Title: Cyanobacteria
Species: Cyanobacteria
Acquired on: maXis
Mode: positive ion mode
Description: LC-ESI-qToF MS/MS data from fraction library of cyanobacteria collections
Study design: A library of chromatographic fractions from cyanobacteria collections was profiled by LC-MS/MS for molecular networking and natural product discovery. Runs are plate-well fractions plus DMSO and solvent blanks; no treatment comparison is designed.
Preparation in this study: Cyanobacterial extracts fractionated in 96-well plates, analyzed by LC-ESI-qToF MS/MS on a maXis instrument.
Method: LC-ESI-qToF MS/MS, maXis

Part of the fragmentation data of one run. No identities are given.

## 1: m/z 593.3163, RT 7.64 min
# m/z  Relative
107.085  87
121.107  83
202.063  113
271.070  132
298.869  100
299.063  650
300.063  205
325.272  124
328.095  166
329.114  112
464.288  84
482.309  84
591.326  113
593.319  999

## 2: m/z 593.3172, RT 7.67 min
# m/z  Relative
187.065  98
299.062  952
305.766  96
328.101  145
329.108  192
375.703  111
489.107  101
525.281  133
590.254  129
590.392  94
590.426  153
591.300  124
591.419  130
593.319  999

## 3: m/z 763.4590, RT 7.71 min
# m/z  Relative
242.022  15
268.090  26
270.958  16
278.173  37
362.943  15
441.332  14
539.307  35
636.362  435
637.362  154
638.365  33
647.409  15
649.393  15
691.771  15
763.461  999

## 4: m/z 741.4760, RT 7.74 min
# m/z  Relative
210.190  161
218.117  78
226.955  76
228.100  114
246.110  305
262.146  84
331.202  113
332.209  79
359.196  80
373.212  71
498.891  70
504.309  105
739.477  102
741.476  999

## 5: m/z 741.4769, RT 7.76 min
# m/z  Relative
210.185  117
211.187  63
228.101  161
229.111  91
246.111  75
256.189  62
258.137  69
262.143  164
331.201  242
332.201  98
359.200  76
373.215  128
504.303  104
741.477  999

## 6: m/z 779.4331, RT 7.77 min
# m/z  Relative
154.990  91
285.820  89
309.127  91
369.170  96
424.204  110
429.171  91
453.197  96
553.273  114
555.311  85
652.339  149
653.337  150
725.447  98
777.460  135
779.434  999

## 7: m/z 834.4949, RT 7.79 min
# m/z  Relative
197.146  15
404.215  52
545.930  17
551.314  17
566.898  16
636.367  16
692.365  25
708.365  38
731.474  50
732.464  16
733.459  17
763.459  57
764.463  35
834.499  999

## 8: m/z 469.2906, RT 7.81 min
# m/z  Relative
133.088  61
198.042  72
205.200  62
230.115  65
239.163  63
266.963  61
341.238  97
344.235  124
421.231  100
430.198  95
452.177  65
466.534  252
467.536  343
469.292  999

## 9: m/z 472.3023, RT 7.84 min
# m/z  Relative
133.980  44
149.066  50
204.061  56
253.185  43
258.153  46
310.166  43
373.708  45
381.299  54
412.279  110
415.244  46
416.249  43
469.293  154
470.296  195
472.304  999

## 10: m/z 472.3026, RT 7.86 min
# m/z  Relative
304.720  70
315.222  67
316.855  72
347.194  79
356.155  62
393.295  70
407.805  84
412.283  243
413.286  229
414.269  99
458.163  67
469.291  303
470.297  219
472.304  999

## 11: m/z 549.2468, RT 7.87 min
# m/z  Relative
140.072  88
233.223  75
265.148  75
304.265  78
353.269  76
405.173  83
445.218  83
447.222  91
476.210  80
519.264  75
521.258  172
527.997  83
547.229  92
549.247  999

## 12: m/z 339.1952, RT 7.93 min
# m/z  Relative
98.975  29
135.088  43
165.131  34
197.191  31
259.947  31
279.190  187
280.191  78
282.201  28
299.154  35
305.672  31
324.246  45
337.267  68
337.330  37
339.196  999

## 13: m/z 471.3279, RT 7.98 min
# m/z  Relative
122.101  79
131.009  65
265.959  198
287.205  73
315.108  69
356.174  82
420.315  62
452.392  82
453.341  71
456.742  64
468.537  163
469.270  106
469.345  72
471.330  999

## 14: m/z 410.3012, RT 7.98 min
# m/z  Relative
95.086  75
137.099  73
180.065  89
238.075  78
266.027  82
313.157  84
347.109  77
349.211  101
361.202  70
369.124  71
370.272  78
390.224  84
394.279  70
410.303  999

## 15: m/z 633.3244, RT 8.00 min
# m/z  Relative
135.005  73
135.978  74
138.093  141
202.049  493
203.051  126
204.029  114
226.952  76
233.067  81
412.187  74
426.217  114
427.216  105
461.183  74
555.805  76
633.328  999

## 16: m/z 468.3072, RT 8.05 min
# m/z  Relative
140.084  56
202.064  51
211.057  55
231.079  59
240.865  69
264.225  56
265.966  62
286.949  61
421.940  61
434.182  72
450.308  56
465.238  52
466.532  999
468.308  714

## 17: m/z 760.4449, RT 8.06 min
# m/z  Relative
151.117  170
156.005  170
208.135  181
374.905  184
403.292  174
475.245  177
480.247  205
504.253  675
505.255  256
545.251  201
632.396  174
636.363  999
637.362  436
760.455  518

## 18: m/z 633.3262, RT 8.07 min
# m/z  Relative
135.046  122
153.053  157
166.090  185
202.048  226
248.092  563
332.187  302
333.192  152
351.288  195
362.924  128
467.218  177
503.190  574
504.195  282
505.191  371
633.327  999

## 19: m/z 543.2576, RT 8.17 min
# m/z  Relative
134.064  49
135.045  55
135.067  51
138.092  46
153.055  56
166.088  107
173.072  50
220.100  51
247.107  59
248.089  100
344.255  46
372.254  40
507.277  40
543.261  999

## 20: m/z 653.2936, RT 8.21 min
# m/z  Relative
195.142  101
217.073  101
221.091  101
448.229  91
501.924  107
548.271  169
575.263  299
576.266  156
579.297  143
586.254  99
604.249  152
635.281  167
651.320  135
653.294  999

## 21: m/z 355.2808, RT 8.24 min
# m/z  Relative
101.063  65
125.133  69
173.078  62
210.115  79
258.082  93
265.171  75
288.925  72
313.298  99
316.866  63
320.305  60
323.160  62
353.160  78
353.274  62
355.282  999

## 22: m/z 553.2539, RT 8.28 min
# m/z  Relative
135.079  42
173.076  41
229.165  52
271.158  47
277.146  46
308.232  47
407.163  49
411.281  41
504.254  41
530.265  53
532.362  49
543.788  41
551.355  285
553.254  999

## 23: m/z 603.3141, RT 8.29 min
# m/z  Relative
109.063  93
135.045  155
138.092  169
153.054  79
166.087  212
248.092  167
270.072  90
301.110  73
356.298  108
432.310  132
433.315  82
567.341  157
568.347  78
603.317  999

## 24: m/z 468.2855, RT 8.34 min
# m/z  Relative
104.998  74
137.015  77
145.967  74
235.062  74
239.153  96
242.285  77
264.925  76
373.211  85
398.311  81
409.716  88
449.379  87
465.661  98
466.532  999
468.286  76

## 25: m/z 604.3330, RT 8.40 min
# m/z  Relative
153.092  95
285.063  111
335.257  93
339.288  140
348.175  158
349.162  180
350.167  89
398.915  93
488.247  115
500.310  105
529.247  107
545.297  91
577.219  91
604.333  999

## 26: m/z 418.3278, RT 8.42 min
# m/z  Relative
106.961  76
139.075  94
151.075  80
172.027  105
191.005  78
309.176  111
339.286  999
340.287  203
341.286  92
361.262  90
380.238  92
385.198  88
416.175  94
418.327  127

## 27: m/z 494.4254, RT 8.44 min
# m/z  Relative
178.132  177
187.134  227
188.134  69
224.152  66
226.950  100
288.915  88
336.278  999
336.780  619
337.283  156
338.783  67
355.256  138
357.297  70
373.265  67
494.426  130

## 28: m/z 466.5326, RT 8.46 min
# m/z  Relative
133.094  78
242.282  61
323.214  65
337.155  72
399.210  62
423.232  111
431.346  62
463.280  80
463.795  72
464.301  59
464.730  55
466.534  999

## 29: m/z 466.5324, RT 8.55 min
# m/z  Relative
183.090  99
187.125  95
214.121  82
228.280  87
229.083  93
296.175  83
339.887  89
370.356  89
397.272  123
424.733  110
463.308  159
463.359  104
463.769  83
466.535  999

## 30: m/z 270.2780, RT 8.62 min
# m/z  Relative
129.949  44
183.071  49
205.122  44
229.216  48
262.156  60
270.280  999

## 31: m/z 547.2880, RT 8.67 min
# m/z  Relative
81.104  61
123.116  65
155.064  60
166.086  97
167.088  89
248.093  89
249.093  76
376.288  181
377.293  80
453.375  75
511.309  109
545.266  140
545.354  76
547.289  999

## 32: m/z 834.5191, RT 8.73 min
# m/z  Relative
269.130  97
342.154  143
354.229  178
370.185  167
383.269  97
434.281  105
452.295  94
469.305  460
470.305  368
556.336  369
557.347  133
578.319  999
579.320  399
834.518  498

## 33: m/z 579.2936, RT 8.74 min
# m/z  Relative
158.970  89
226.946  100
248.097  84
250.800  82
445.237  79
447.781  76
533.253  171
560.266  102
561.283  221
562.287  137
563.310  84
564.282  98
577.363  95
579.295  999

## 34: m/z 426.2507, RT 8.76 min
# m/z  Relative
125.088  93
197.129  82
205.958  91
220.938  106
225.080  97
254.146  83
264.814  83
279.020  87
288.923  252
301.176  89
368.306  102
385.288  102
414.151  116
426.252  999

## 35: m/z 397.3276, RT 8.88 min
# m/z  Relative
103.042  45
109.109  51
133.085  60
175.992  48
224.179  45
239.178  48
327.945  44
337.784  43
346.190  58
350.354  56
393.222  44
395.224  51
395.317  88
397.330  999

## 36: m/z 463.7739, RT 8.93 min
# m/z  Relative
102.993  257
117.095  323
155.096  293
168.072  251
182.958  251
195.114  257
209.009  311
230.928  281
289.283  269
301.221  275
397.330  401
427.321  281
452.786  281
463.777  999

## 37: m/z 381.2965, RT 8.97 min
# m/z  Relative
109.101  63
127.118  46
133.104  34
156.092  35
169.958  44
209.230  42
226.947  36
237.124  33
270.320  45
287.968  34
303.165  47
321.224  33
323.282  32
381.298  999

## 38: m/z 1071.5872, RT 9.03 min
# m/z  Relative
248.097  37
249.087  18
250.101  17
376.283  24
377.289  22
511.318  26
512.318  23
547.292  999
547.434  19
548.294  288
549.288  380
550.292  85
550.361  19
551.290  24

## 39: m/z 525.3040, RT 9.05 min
# m/z  Relative
151.051  87
159.021  122
171.025  116
173.017  135
202.063  372
204.062  121
412.259  999
413.265  214
414.258  252
485.358  221
487.361  93
522.593  866
523.273  87
523.595  349

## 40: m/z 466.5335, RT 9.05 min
# m/z  Relative
134.102  89
135.113  114
149.134  110
174.140  100
265.970  96
277.076  89
283.168  86
383.030  94
427.373  138
445.369  105
446.370  238
463.387  94
464.221  115
466.533  999

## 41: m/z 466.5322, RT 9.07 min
# m/z  Relative
127.035  58
141.082  60
159.115  83
238.167  61
251.150  56
433.245  68
437.236  56
441.194  56
445.355  90
462.228  55
463.285  172
463.773  60
464.219  64
466.532  999

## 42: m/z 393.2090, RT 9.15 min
# m/z  Relative
197.974  78
226.947  84
260.933  101
265.161  90
303.176  86
309.162  71
311.258  75
322.932  84
327.951  84
353.205  80
373.227  75
386.747  120
391.249  77
393.211  999

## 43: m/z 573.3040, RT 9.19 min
# m/z  Relative
135.044  79
137.066  65
138.093  61
153.054  69
166.087  126
168.100  54
188.070  49
226.955  85
248.093  174
402.297  112
527.994  57
537.332  107
570.307  57
573.306  999

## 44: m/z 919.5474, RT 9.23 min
# m/z  Relative
68.935  329
226.952  349
245.932  322
299.117  309
345.006  322
363.103  302
477.186  302
487.264  288
563.245  295
564.107  295
580.667  295
650.862  295
796.745  302
919.549  999

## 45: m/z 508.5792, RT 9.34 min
# m/z  Relative
141.046  86
170.101  107
173.094  94
267.148  78
303.141  82
306.898  78
357.283  84
381.304  96
391.226  84
419.079  90
473.372  84
505.282  157
505.403  100
508.578  999

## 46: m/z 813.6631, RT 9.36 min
# m/z  Relative
158.972  26
299.183  35
361.172  24
409.193  27
418.328  999
419.330  315
420.334  73
423.264  30
427.050  24
451.296  61
538.326  28
560.308  66
562.331  26
587.285  26

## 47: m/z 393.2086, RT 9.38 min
# m/z  Relative
102.060  114
107.083  134
146.077  110
149.024  112
156.100  304
160.096  130
174.107  179
186.115  154
275.300  127
277.289  324
293.353  112
321.283  179
378.333  999
393.208  827

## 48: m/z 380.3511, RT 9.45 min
# m/z  Relative
95.085  25
107.088  27
123.086  32
133.103  42
147.127  40
183.181  23
236.251  23
287.272  63
305.283  469
306.287  87
307.289  42
361.100  24
363.326  51
380.353  999

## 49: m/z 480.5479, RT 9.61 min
# m/z  Relative
226.953  33
242.294  33
256.295  44
270.313  33
336.202  36
374.894  37
421.340  34
435.297  44
444.261  33
448.810  35
461.817  34
477.156  53
478.499  33
480.551  999

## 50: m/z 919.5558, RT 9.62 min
# m/z  Relative
226.956  297
449.219  241
518.246  245
519.263  336
520.278  336
536.246  293
563.261  357
563.313  280
578.292  534
622.279  418
651.286  336
652.276  271
789.992  344
919.549  999

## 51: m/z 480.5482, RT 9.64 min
# m/z  Relative
207.083  26
254.276  28
291.233  25
311.199  26
312.760  28
352.925  26
367.309  25
413.298  26
415.186  28
419.235  31
472.313  40
478.044  32
478.283  32
480.549  999

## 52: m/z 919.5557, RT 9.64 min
# m/z  Relative
226.956  259
284.137  158
308.910  161
448.262  146
477.265  208
491.239  318
536.278  229
578.287  238
591.253  214
604.256  232
677.972  282
791.041  149
903.529  175
919.562  999

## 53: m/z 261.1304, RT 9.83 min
# m/z  Relative
188.997  50
220.103  56
259.088  142
259.113  94
261.131  999

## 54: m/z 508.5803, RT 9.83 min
# m/z  Relative
233.095  75
240.013  87
249.227  84
257.307  79
306.891  79
371.169  124
375.260  92
375.823  84
464.533  75
493.558  80
497.311  77
505.323  110
506.303  77
508.578  999

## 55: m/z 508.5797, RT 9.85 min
# m/z  Relative
158.957  55
184.109  49
256.300  65
289.686  50
304.970  49
328.045  51
372.935  61
376.240  55
379.835  49
433.250  50
493.567  64
505.320  51
506.357  49
508.581  999

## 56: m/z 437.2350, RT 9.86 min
# m/z  Relative
104.020  121
184.888  101
231.058  84
295.193  78
301.171  78
302.888  90
320.868  78
327.198  86
333.216  82
434.200  86
434.290  93
434.369  90
434.788  125
437.235  999

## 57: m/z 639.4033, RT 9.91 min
# m/z  Relative
129.992  84
164.038  70
164.916  68
165.041  81
226.951  117
237.154  83
265.959  79
270.984  89
292.222  84
346.790  68
570.316  73
571.163  83
633.528  68
639.406  999

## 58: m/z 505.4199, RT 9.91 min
# m/z  Relative
127.037  248
188.103  266
254.260  289
301.176  266
321.858  271
368.864  254
371.169  277
438.897  277
475.397  271
496.317  294
503.240  266
503.279  722
503.354  445
505.422  999

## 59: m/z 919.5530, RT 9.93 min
# m/z  Relative
477.262  212
491.241  133
492.246  147
505.260  183
506.264  130
507.272  137
518.231  209
535.227  160
535.267  170
563.269  178
578.281  367
604.265  155
622.281  157
919.555  999

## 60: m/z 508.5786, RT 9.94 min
# m/z  Relative
105.066  80
158.959  66
173.134  74
209.127  80
259.116  67
270.310  71
282.318  80
408.220  71
428.095  72
464.276  72
464.426  67
505.394  95
506.451  80
508.579  999
